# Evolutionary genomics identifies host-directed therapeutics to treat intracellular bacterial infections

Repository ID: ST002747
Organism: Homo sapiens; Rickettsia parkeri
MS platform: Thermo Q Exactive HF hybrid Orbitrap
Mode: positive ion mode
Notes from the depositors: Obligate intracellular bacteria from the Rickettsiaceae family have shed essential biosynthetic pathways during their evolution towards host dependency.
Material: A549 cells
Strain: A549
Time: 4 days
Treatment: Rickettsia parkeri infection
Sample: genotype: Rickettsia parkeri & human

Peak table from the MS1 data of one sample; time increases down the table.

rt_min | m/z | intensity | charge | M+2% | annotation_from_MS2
2.01 | 141.9586 | 8.6e6 | - | - |
2.03 | 112.1120 | 4.2e6 | - | - | C7H14N+
2.05 | 141.9586 | 7.7e6 | - | - |
2.06 | 110.0201 | 5.0e6 | - | - |
2.10 | 141.9586 | 6.8e6 | - | - |
2.22 | 112.1121 | 4.9e6 | - | - | C7H14N+
2.27 | 141.9586 | 6.4e6 | 1 | - |
2.28 | 233.0953 | 1.6e7 | 1 | 4 | C9H17N2O3S+
2.31 | 112.1121 | 5.3e6 | - | - | C7H14N+
2.35 | 141.9586 | 7.7e6 | 1 | - |
2.36 | 102.0550 | 8.5e6 | 1 | - |
2.38 | 102.1277 | 3.2e6 | - | - |
2.39 | 141.9586 | 7.4e6 | - | - |
2.40 | 74.0965 | 4.9e6 | - | - |
2.42 | 112.1121 | 6.4e6 | - | - | C7H14N+
2.42 | 102.1277 | 3.2e6 | - | - |
2.45 | 141.9586 | 7.3e6 | - | - |
2.45 | 112.1121 | 6.7e6 | 1 | - | C7H14N+
2.50 | 102.1277 | 3.1e6 | - | - |
2.54 | 130.1590 | 1.7e7 | 1 | - |
2.54 | 102.0550 | 3.5e6 | - | - |
2.57 | 164.0739 | 4.3e6 | 1 | - | Methionine methyl ester, C6H13NO2S [M+H]+
2.59 | 61.0398 | 1.1e7 | - | - |
2.60 | 141.9586 | 5.7e6 | - | - |
2.63 | 61.0399 | 1.5e7 | - | - |
2.63 | 298.0967 | 3.8e6 | 1 | 6 | 5'-methylthioadenosine, C11H15N5O3S [M+H]+
2.63 | 201.9909 | 3.3e6 | - | - |
2.67 | 61.0399 | 1.1e7 | 1 | - |
2.67 | 102.1279 | 3.1e6 | - | - |
2.68 | 146.1175 | 9.4e6 | 1 | - | C7H16NO2+
2.69 | 61.0398 | 1.4e7 | - | - |
2.75 | 176.0739 | 9.0e7 | 1 | 5 | C7H14NO2S+
2.75 | 61.0398 | 1.5e7 | 1 | - |
2.76 | 61.0398 | 1.5e7 | 1 | - |
2.76 | 141.9586 | 4.7e6 | - | - |
2.82 | 310.1471 | 5.2e6 | 1 | 3 |
2.82 | 141.9586 | 4.2e6 | - | - |
2.90 | 141.9586 | 4.4e6 | - | - |
2.90 | 74.0965 | 4.1e6 | - | - |
2.90 | 185.0968 | 3.3e6 | 1 | - |
2.96 | 102.1277 | 2.9e7 | 1 | - |
3.00 | 141.9586 | 4.3e6 | 1 | - |
3.03 | 176.0375 | 1.6e7 | - | - | C6H10NO3S+
3.04 | 112.1120 | 3.2e6 | - | - | C7H14N+
3.07 | 112.1121 | 3.6e6 | - | - | C7H14N+
3.09 | 141.9586 | 4.1e6 | - | - |
3.10 | 112.1121 | 3.9e6 | - | - | C7H14N+
3.15 | 141.9586 | 4.3e6 | - | - |
3.17 | 112.1120 | 3.6e6 | - | - | C7H14N+
3.18 | 141.9585 | 3.8e6 | - | - |
3.20 | 141.9585 | 4.2e6 | - | - |
3.24 | 74.0964 | 5.3e6 | - | - |
3.24 | 112.1120 | 4.0e6 | - | - | C7H14N+
3.26 | 102.1277 | 6.3e6 | - | - |
3.26 | 118.0651 | 4.1e6 | - | - |
3.29 | 118.0651 | 3.7e6 | - | - |
3.30 | 141.9585 | 3.8e6 | - | - |
3.35 | 112.1120 | 3.8e6 | - | - | C7H14N+
3.36 | 220.1178 | 4.4e7 | 1 | 1 | pantothenic acid, C9H17NO5 [M+H]+
3.38 | 141.9585 | 3.5e6 | - | - |
3.42 | 74.0964 | 4.9e6 | - | - |
3.42 | 118.0651 | 3.9e6 | - | - |
3.46 | 102.1277 | 1.0e7 | - | - | C6H16N+
3.47 | 139.0501 | 1.3e8 | - | - | Urocanic acid, C6H6N2O2 [M+H]+
3.49 | 102.1277 | 1.0e7 | - | - | C6H16N+
3.49 | 112.1121 | 4.0e6 | - | - | C7H14N+
3.50 | 139.0501 | 1.3e8 | 1 | - | Urocanic acid, C6H6N2O2 [M+H]+
3.52 | 141.9586 | 3.4e6 | - | - |
3.55 | 141.9585 | 3.2e6 | - | - |
3.61 | 196.1695 | 3.5e7 | - | - | C12H22NO+
3.61 | 198.1852 | 5.7e6 | - | - | C12H24NO+
3.66 | 112.1121 | 4.1e6 | - | - | C7H14N+
3.68 | 118.0651 | 3.9e6 | - | - |
3.70 | 197.1728 | 4.5e6 | - | - |
3.71 | 118.1226 | 1.4e7 | - | - | C6H16NO+
3.74 | 112.1121 | 3.9e6 | - | - | C7H14N+
3.75 | 118.1226 | 1.5e7 | 1 | - | C6H16NO+
3.75 | 233.0589 | 8.2e6 | 1 | - | C8H13N2O4S+
3.77 | 118.0651 | 3.8e6 | - | - |
3.82 | 118.0651 | 4.2e6 | - | - |
3.83 | 112.1121 | 4.1e6 | - | - | C7H14N+
4.01 | 112.1121 | 4.1e6 | - | - | C7H14N+
4.06 | 118.0651 | 4.1e6 | - | - |
4.09 | 102.1277 | 3.1e6 | - | - | C6H16N+
4.11 | 74.0964 | 5.0e6 | - | - |
4.16 | 112.1120 | 4.4e6 | - | - | C7H14N+
4.16 | 217.1545 | 3.2e6 | - | - | C10H21N2O3+
4.25 | 74.0964 | 1.8e7 | - | - |
4.25 | 112.1120 | 4.4e6 | - | - | C7H14N+
4.27 | 102.1277 | 3.4e6 | - | - | C6H16N+
4.27 | 141.9585 | 3.4e6 | - | - |
4.30 | 141.9585 | 3.6e6 | - | - |
4.32 | 74.0964 | 3.9e7 | - | - |
4.32 | 141.9585 | 3.6e6 | - | - |
4.34 | 74.0964 | 5.4e7 | - | - |
4.36 | 118.0651 | 4.4e6 | - | - |
4.37 | 112.1120 | 4.7e6 | - | - | C7H14N+
4.40 | 141.9585 | 3.9e6 | - | - |
4.41 | 130.0862 | 1.2e7 | 1 | - | C6H12NO2+
4.41 | 102.1277 | 3.9e6 | - | - | C6H16N+
4.41 | 74.0964 | 6.4e7 | - | - |
4.46 | 141.9585 | 4.0e6 | - | - |
4.48 | 118.0651 | 4.0e6 | - | - |
4.48 | 75.0998 | 3.0e6 | - | - |
4.52 | 74.0964 | 7.9e7 | - | - |
4.52 | 203.1390 | 1.1e7 | 1 | 1 |
4.52 | 112.1121 | 5.3e6 | - | - | C7H14N+
4.52 | 300.1916 | 3.7e6 | 1 | - | C14H26N3O4+
4.55 | 141.9586 | 4.6e6 | - | - |
4.59 | 75.0998 | 3.8e6 | 1 | - |
4.59 | 74.0964 | 8.2e7 | 1 | - |
4.66 | 74.0964 | 4.1e7 | - | - |
4.66 | 112.1121 | 5.3e6 | - | - | C7H14N+
4.66 | 136.0618 | 4.9e6 | 1 | - | Adenine, C5H5N5 [M+H]+
4.66 | 141.9586 | 4.7e6 | - | - |
4.68 | 137.0458 | 3.1e7 | - | - |
4.68 | 100.1121 | 6.4e6 | - | - | C6H14N+
4.68 | 112.1121 | 5.6e6 | - | - | C7H14N+
4.69 | 118.1226 | 1.1e7 | - | - |
4.71 | 112.1121 | 5.7e6 | - | - | C7H14N+
4.71 | 102.1277 | 4.6e6 | - | - | C6H16N+
4.73 | 100.1121 | 9.7e6 | - | - | C6H14N+
4.78 | 137.0457 | 1.0e8 | - | - |
4.78 | 159.0276 | 4.9e6 | - | - |
4.79 | 118.1226 | 1.6e7 | 1 | - |
4.80 | 118.0651 | 5.0e6 | - | - |
4.81 | 141.9585 | 4.6e6 | - | - |
4.81 | 84.0808 | 3.8e6 | - | - | C5H10N+
4.82 | 134.0811 | 4.3e6 | - | - | C5H12NO3+
4.88 | 114.0662 | 4.5e7 | 1 | - |
4.88 | 117.0850 | 2.7e7 | 1 | - |
4.88 | 112.1120 | 6.5e6 | - | - | C7H14N+
4.88 | 134.0811 | 4.9e6 | - | - | C5H12NO3+
4.88 | 104.0706 | 4.8e6 | - | - |
4.91 | 74.0965 | 5.5e6 | - | - |
4.92 | 137.0457 | 1.1e8 | 1 | - |
4.92 | 112.1121 | 5.8e6 | - | - | C7H14N+
4.92 | 703.5745 | 5.2e6 | 1 | - |
4.92 | 136.0618 | 4.1e6 | - | - |
4.95 | 189.1233 | 9.6e6 | 1 | - |
4.95 | 84.0808 | 4.3e6 | - | - | C5H10N+
4.96 | 137.0457 | 1.2e8 | 1 | - |
4.96 | 104.0706 | 5.5e6 | - | - |
4.96 | 167.0927 | 3.1e6 | 1 | - | C7H11N4O+
4.97 | 404.1424 | 6.6e6 | - | - |
4.97 | 159.0277 | 5.3e6 | - | - |
4.97 | 136.0618 | 4.5e6 | - | - | C5H6N5+
4.99 | 268.1038 | 9.0e7 | 1 | 1 | Adenosine, C10H13N5O4 [M+H]+
4.99 | 104.0706 | 3.5e6 | - | - |
5.00 | 112.1121 | 4.6e6 | - | - | C7H14N+
5.01 | 114.0662 | 3.2e6 | - | - |
5.02 | 118.0651 | 5.2e6 | - | - |
5.02 | 100.1121 | 7.9e6 | 1 | - | Cyclohexylamine, C6H13N [M+H]+
5.03 | 104.1069 | 4.9e6 | - | - | C5H14NO+
5.04 | 74.0964 | 5.4e6 | - | - |
5.05 | 102.1277 | 5.8e6 | 1 | - | C6H16N+
5.05 | 112.1121 | 4.1e6 | - | - | C7H14N+
5.06 | 118.0651 | 5.4e6 | - | - |
5.07 | 141.9586 | 4.4e6 | - | - |
5.10 | 105.1103 | 7.5e7 | - | - |
5.10 | 113.1635 | 1.0e7 | - | - |
5.11 | 104.1024 | 1.3e7 | - | - |
5.11 | 104.1121 | 9.0e6 | - | - |
5.11 | 104.0868 | 5.0e6 | - | - |
5.11 | 104.0989 | 3.4e6 | - | - |
5.12 | 104.1260 | 5.3e6 | - | - |
5.14 | 104.1027 | 1.6e7 | - | - |
5.14 | 104.1003 | 4.5e6 | - | - |
5.15 | 105.1103 | 1.2e8 | - | - |
5.17 | 104.1068 | 2.4e9 | - | - |
5.17 | 113.1635 | 1.3e7 | 1 | - |
5.17 | 207.2065 | 4.2e6 | - | - |
5.20 | 104.1036 | 2.1e7 | - | - |
5.20 | 104.1275 | 6.7e6 | - | - |
5.20 | 105.1136 | 3.2e6 | - | - |
5.20 | 105.1041 | 9.2e6 | - | - |
5.21 | 105.1133 | 4.0e6 | - | - |
5.22 | 104.1101 | 1.7e7 | 1 | 31 |
5.22 | 104.1001 | 5.1e6 | - | - |
5.23 | 104.1263 | 7.3e6 | - | - |
5.23 | 104.0887 | 3.9e6 | 1 | - |
5.23 | 104.1145 | 3.2e6 | - | - |
5.23 | 302.1960 | 5.7e6 | 1 | - |
5.25 | 494.3239 | 6.8e6 | 1 | - |
5.25 | 703.5744 | 6.5e6 | 1 | 14 |
5.28 | 90.0550 | 4.9e6 | - | - |
5.28 | 84.0808 | 3.9e6 | 1 | - |
5.30 | 246.1699 | 1.7e7 | - | - |
5.30 | 529.3991 | 6.5e6 | 1 | - |
5.30 | 522.3553 | 5.2e6 | 1 | - | LPC 18:1, C26H52NO7P [M+H]+
5.32 | 102.1277 | 3.5e6 | - | - | C6H16N+
5.33 | 84.0808 | 3.3e6 | - | - |
5.34 | 496.3396 | 1.8e7 | 1 | 5 | LPC 16:0, C24H50NO7P [M+H]+
5.34 | 74.0964 | 6.5e6 | - | - |
5.36 | 233.1494 | 6.1e6 | 1 | - |
5.39 | 482.3603 | 6.9e6 | 1 | 5 | LPC O-16:0, C24H52NO6P [M+H]+
5.42 | 118.0651 | 5.0e6 | - | - |
5.44 | 191.0484 | 2.5e7 | 1 | - | C6H11N2O3S+
5.44 | 141.9586 | 3.1e6 | 1 | - |
5.45 | 202.1801 | 2.3e7 | 1 | 1 | 4-Hydroxy-1-(2-hydroxyethyl)-2,2,6,6-tetramethylpiperidine, C11H23NO2 [M+H]+
5.45 | 85.1322 | 1.8e7 | - | - |
5.46 | 118.0651 | 5.3e6 | - | - |
5.47 | 121.0648 | 2.1e7 | 1 | - |
5.47 | 138.0913 | 9.6e6 | 1 | - |
5.50 | 85.1322 | 5.4e7 | 1 | - |
5.52 | 85.1322 | 4.3e7 | - | - |
5.52 | 118.0651 | 5.1e6 | - | - |
5.54 | 496.3398 | 5.6e6 | 1 | 5 | LPC 16:0, C24H50NO7P [M+H]+
5.56 | 104.1070 | 1.3e7 | - | - | C5H14NO+
5.58 | 121.0648 | 2.1e7 | - | - | C8H9O+
5.58 | 482.3605 | 3.0e6 | 1 | 4 | LPC O-16:0, C24H52NO6P [M+H]+
5.59 | 138.0913 | 9.7e6 | - | - | C8H12NO+
5.65 | 74.0964 | 4.4e6 | - | - |
5.65 | 120.0655 | 7.1e6 | 1 | - |
5.66 | 90.0914 | 1.0e7 | 1 | - |
5.69 | 232.1543 | 3.0e7 | 1 | 1 | C11H22NO4+
5.75 | 219.1339 | 4.2e6 | 1 | 2 |
5.76 | 74.0964 | 3.8e6 | - | - |
5.77 | 118.0651 | 5.0e6 | - | - |
5.83 | 74.0601 | 4.0e6 | - | - |
5.84 | 161.0920 | 5.9e6 | 1 | - | C6H13N2O3+
5.88 | 74.0600 | 9.1e6 | 1 | - |
5.92 | 120.1019 | 3.7e6 | - | - |
5.92 | 74.0964 | 3.7e6 | - | - |
5.92 | 147.0764 | 3.1e6 | 1 | - |
5.94 | 74.0965 | 4.1e6 | - | - |
5.97 | 235.1188 | 8.7e6 | - | - | Cyclo(his-pro), C11H14N4O2 [M+H]+
5.98 | 118.0651 | 5.1e6 | - | - |
5.99 | 88.0869 | 3.7e6 | - | - | C3H10N3+
6.00 | 161.0920 | 1.1e7 | - | - | C6H13N2O3+
6.01 | 88.0869 | 3.8e6 | 1 | - | C3H10N3+
6.02 | 106.0862 | 1.0e7 | 1 | - | C4H12NO2+
6.02 | 154.0974 | 4.7e6 | - | - | N-Acetylhistamine, C7H11N3O [M+H]+
6.02 | 89.0709 | 3.9e6 | 1 | - |
6.03 | 118.0651 | 4.3e6 | - | - |
6.04 | 245.1859 | 9.6e6 | 1 | 1 |
6.05 | 144.0655 | 3.3e6 | - | - | C6H10NO3+
6.11 | 118.0651 | 4.8e6 | - | - |
6.13 | 276.1076 | 3.2e6 | 1 | - | C11H18NO7+
6.14 | 137.0459 | 1.1e7 | 1 | - |
6.15 | 90.0913 | 5.4e6 | 1 | - | C4H12NO+
6.16 | 221.1697 | 3.9e6 | 2 | - |
6.16 | 74.0964 | 3.6e6 | - | - |
6.19 | 137.0707 | 6.8e8 | - | - | 1-Methylnicotinamide, C7H9N2O [M]+
6.19 | 140.0897 | 3.8e7 | - | - |
6.21 | 138.0680 | 6.1e6 | 1 | - |
6.22 | 137.0708 | 8.3e8 | 1 | - | 1-Methylnicotinamide, C7H9N2O [M]+
6.22 | 140.0897 | 4.6e7 | 1 | - |
6.22 | 60.0558 | 4.6e7 | - | - |
6.22 | 221.1697 | 1.6e7 | 2 | - |
6.22 | 243.1828 | 5.9e6 | 2 | - |
6.23 | 123.0552 | 3.0e6 | 1 | - | Nicotinamide, C6H6N2O [M+H]+
6.24 | 60.0558 | 5.9e7 | - | - |
6.25 | 199.1566 | 4.6e6 | 2 | - |
6.26 | 60.0558 | 7.4e7 | 1 | - |
6.26 | 328.1362 | 4.2e6 | - | - |
6.28 | 60.0558 | 6.4e7 | 1 | - |
6.31 | 218.1385 | 1.3e8 | 1 | 1 |
6.32 | 137.0458 | 3.4e7 | - | - |
6.34 | 269.0879 | 1.9e7 | 1 | 1 |
6.34 | 76.0757 | 5.3e6 | 1 | - |
6.34 | 74.0964 | 3.4e6 | - | - |
6.35 | 137.0457 | 3.2e7 | 1 | - |
6.35 | 170.0923 | 7.8e6 | 1 | 1 | Histidine methyl ester, C7H11N3O2 [M+H]+
6.35 | 291.0698 | 5.9e6 | 1 | 2 |
6.35 | 118.0651 | 4.7e6 | - | - |
6.41 | 524.2982 | 4.3e6 | 1 | - | C24H47NO9P+
6.42 | 714.4506 | 4.9e6 | 1 | 9 |
6.42 | 203.1026 | 3.1e6 | 1 | - | C8H15N2O4+
6.44 | 526.3139 | 1.0e7 | 1 | 5 |
6.48 | 152.0566 | 2.0e7 | 1 | - | guanine, C5H5N5O [M+H]+
6.49 | 118.0651 | 4.7e6 | - | - |
6.50 | 160.1331 | 3.7e7 | 1 | - | C8H18NO2+
6.51 | 231.1702 | 3.0e7 | 1 | 1 |
6.53 | 601.3345 | 6.2e6 | 1 | 8 |
6.57 | 265.1545 | 4.1e6 | 1 | 2 | Valylphenylalanine, C14H20N2O3 [M+H]+
6.58 | 230.1862 | 2.2e7 | 1 | 1 |
6.61 | 118.0651 | 3.8e6 | - | - |
6.69 | 118.0651 | 3.7e6 | - | - |
6.71 | 713.0667 | 4.9e6 | 1 | 82 |
6.72 | 711.0696 | 4.3e6 | 1 | - |
6.81 | 205.0972 | 4.4e6 | 1 | - | Tryptophan, C11H12N2O2 [M+H]+
6.81 | 210.1285 | 3.5e6 | 1 | - |
6.84 | 166.0862 | 1.1e7 | 1 | - | C9H12NO2+
6.84 | 120.0808 | 3.3e6 | 1 | - |
6.85 | 174.1364 | 6.6e6 | 1 | - |
6.87 | 112.8957 | 2.2e7 | - | - |
6.87 | 114.8930 | 9.2e6 | - | - |
6.97 | 112.8957 | 3.0e6 | - | - |
6.97 | 86.0964 | 6.8e6 | 1 | - |
6.99 | 132.1018 | 5.5e7 | 1 | - |
6.99 | 86.0964 | 9.5e6 | 1 | - |
6.99 | 133.1052 | 3.6e6 | 1 | - |
6.99 | 112.8957 | 4.7e6 | - | - |
7.02 | 118.0651 | 3.8e6 | - | - |
7.06 | 204.1228 | 3.8e8 | 1 | 1 | Acetylcarnitine, C9H17NO4 [M+H]+
7.06 | 207.1417 | 6.0e7 | 1 | 1 |
7.07 | 144.1019 | 7.3e6 | 1 | - |
7.11 | 262.1648 | 5.6e6 | 1 | - | CAR 5:0;O, C12H23NO5 [M+H]+
7.13 | 86.0964 | 1.7e7 | 1 | - | C5H12N+
7.15 | 118.0651 | 3.7e6 | - | - |
7.16 | 132.1018 | 1.0e8 | 1 | - |
7.16 | 86.0964 | 2.8e7 | 1 | - | C5H12N+
7.16 | 133.1052 | 6.7e6 | 1 | - |
7.16 | 260.0530 | 6.5e6 | 1 | 7 |
7.16 | 242.1182 | 4.2e6 | 1 | - |
7.16 | 204.0866 | 3.3e6 | - | - | C8H14NO5+
7.18 | 118.0861 | 5.8e8 | 1 | - |
7.19 | 284.0988 | 5.5e6 | 1 | - | C10H14N5O5+
7.19 | 121.1051 | 3.1e6 | - | - |
7.21 | 119.0896 | 3.2e7 | 1 | - |
7.21 | 118.0910 | 4.4e6 | - | - |
7.21 | 118.0900 | 4.1e6 | - | - |
7.21 | 156.0421 | 4.0e6 | 1 | 6 |
7.25 | 62.0602 | 4.9e6 | 1 | - |
7.26 | 217.1546 | 6.8e6 | 1 | - | C10H21N2O3+
7.26 | 118.0652 | 3.8e6 | - | - |
7.26 | 229.1546 | 3.6e6 | 1 | - |
7.29 | 224.1127 | 2.8e7 | 1 | 1 | C8H18NO6+
7.29 | 246.0947 | 9.7e6 | 1 | 1 |
7.29 | 262.0686 | 7.8e6 | 1 | 6 |
7.29 | 419.2320 | 3.1e6 | 1 | 3 | C18H35N4O5S+
7.35 | 282.1195 | 5.6e6 | 1 | 1 |
7.38 | 150.0583 | 2.5e7 | 1 | 5 | Methionine, C5H11NO2S [M+H]+
7.38 | 133.0317 | 3.9e6 | 1 | 5 | C5H9O2S+
7.38 | 158.1085 | 1.9e7 | 1 | 5 |
7.38 | 131.1179 | 1.2e7 | 1 | - | C6H15N2O+
7.41 | 64.0158 | 1.2e7 | - | - |
7.41 | 158.9639 | 4.3e6 | - | - |
7.41 | 123.0552 | 3.0e6 | 1 | - |
7.42 | 146.1174 | 7.2e7 | 1 | - | C7H16NO2+
7.42 | 90.9766 | 3.4e7 | - | - |
7.42 | 141.0658 | 9.5e6 | 1 | - |
7.44 | 146.1174 | 6.0e7 | - | - | C7H16NO2+
7.44 | 64.0159 | 3.6e7 | - | - |
7.44 | 244.0790 | 4.9e6 | 1 | - |
7.49 | 566.8883 | 1.2e7 | - | - |
7.49 | 634.8756 | 8.2e6 | - | - |
7.49 | 236.0714 | 6.5e6 | - | - |
7.49 | 770.8503 | 4.2e6 | - | - |
7.51 | 226.9512 | 2.6e8 | 1 | 1 |
7.51 | 90.9766 | 2.0e8 | - | - |
7.51 | 158.9640 | 9.5e7 | 1 | - |
7.51 | 64.0159 | 5.7e7 | - | - |
7.51 | 362.9260 | 4.5e7 | 1 | 2 |
7.51 | 294.9387 | 4.3e7 | 1 | 2 |
7.51 | 430.9135 | 3.2e7 | - | - |
7.51 | 498.9009 | 1.7e7 | - | - |
7.51 | 132.0031 | 3.5e6 | - | - |
7.52 | 702.8631 | 5.5e6 | - | - |
7.54 | 64.0159 | 6.1e7 | - | - |
7.56 | 64.0159 | 7.0e7 | - | - |
7.58 | 397.1649 | 2.3e7 | 1 | 4 |
7.59 | 158.9640 | 8.6e7 | - | - |
7.61 | 206.0399 | 3.2e6 | - | - |
7.61 | 162.0760 | 4.8e6 | 1 | - | Glutamic acid gamma methyl ester, C6H11NO4 [M+H]+
7.65 | 90.9766 | 1.5e8 | - | - |
7.65 | 246.0947 | 2.4e7 | 1 | - |
7.65 | 64.0159 | 6.6e7 | - | - |
7.71 | 203.2229 | 5.5e6 | 1 | - | Spermine, C10H26N4 [M+H]+
7.73 | 158.9640 | 7.1e7 | - | - |
7.74 | 90.9766 | 1.6e8 | - | - |
7.75 | 64.0159 | 5.7e7 | - | - |
7.78 | 64.0159 | 4.8e7 | - | - |
7.80 | 64.0159 | 5.8e7 | - | - |
7.81 | 90.9766 | 1.1e8 | - | - |
7.84 | 118.0862 | 4.8e6 | 1 | 2 |
7.86 | 90.9766 | 1.5e8 | - | - |
7.86 | 162.1124 | 9.0e7 | 1 | - | C7H16NO3+
7.86 | 158.9640 | 7.2e7 | - | - |
7.86 | 165.1313 | 1.7e7 | 1 | - |
7.86 | 184.0944 | 8.8e6 | 1 | - |
7.86 | 160.0344 | 4.3e6 | 1 | - |
7.86 | 64.0159 | 5.2e7 | - | - |
7.87 | 205.0682 | 1.6e7 | 1 | 1 |
7.89 | 116.0706 | 1.7e7 | - | - | C5H10NO2+
7.90 | 64.0159 | 4.2e7 | - | - |
7.91 | 90.9766 | 7.2e7 | - | - |
7.91 | 158.9640 | 3.0e7 | - | - |
7.92 | 118.0651 | 3.4e6 | - | - |
7.92 | 64.0159 | 3.2e7 | - | - |
7.93 | 122.0812 | 4.1e6 | - | - |
7.96 | 118.0651 | 4.2e6 | - | - |
7.97 | 122.0812 | 5.7e6 | 1 | - |
8.02 | 239.1059 | 2.6e7 | 1 | 4 |
8.02 | 261.0879 | 9.1e6 | 1 | 4 | C8H18N2O4S [M+Na]+
8.03 | 90.0550 | 4.5e6 | - | - | C3H8NO2+
8.04 | 132.0767 | 4.8e7 | - | - |
8.04 | 219.1339 | 3.8e6 | 1 | 2 | C9H19N2O4+
8.06 | 90.0549 | 4.6e7 | - | - | C3H8NO2+
8.06 | 93.0738 | 2.5e7 | 1 | - |
8.06 | 154.0586 | 1.9e7 | 1 | - |
8.06 | 136.0481 | 6.4e6 | 1 | - |
8.07 | 211.1052 | 3.4e6 | 1 | - |
8.08 | 132.0767 | 3.8e8 | 1 | - |
8.08 | 133.0801 | 1.6e7 | 1 | - |
8.08 | 263.1461 | 1.0e7 | 1 | - | C8H19N6O4+
8.08 | 189.1233 | 7.9e6 | 1 | - |
8.08 | 133.0738 | 4.0e6 | - | - |
8.08 | 110.0270 | 3.7e6 | - | - |
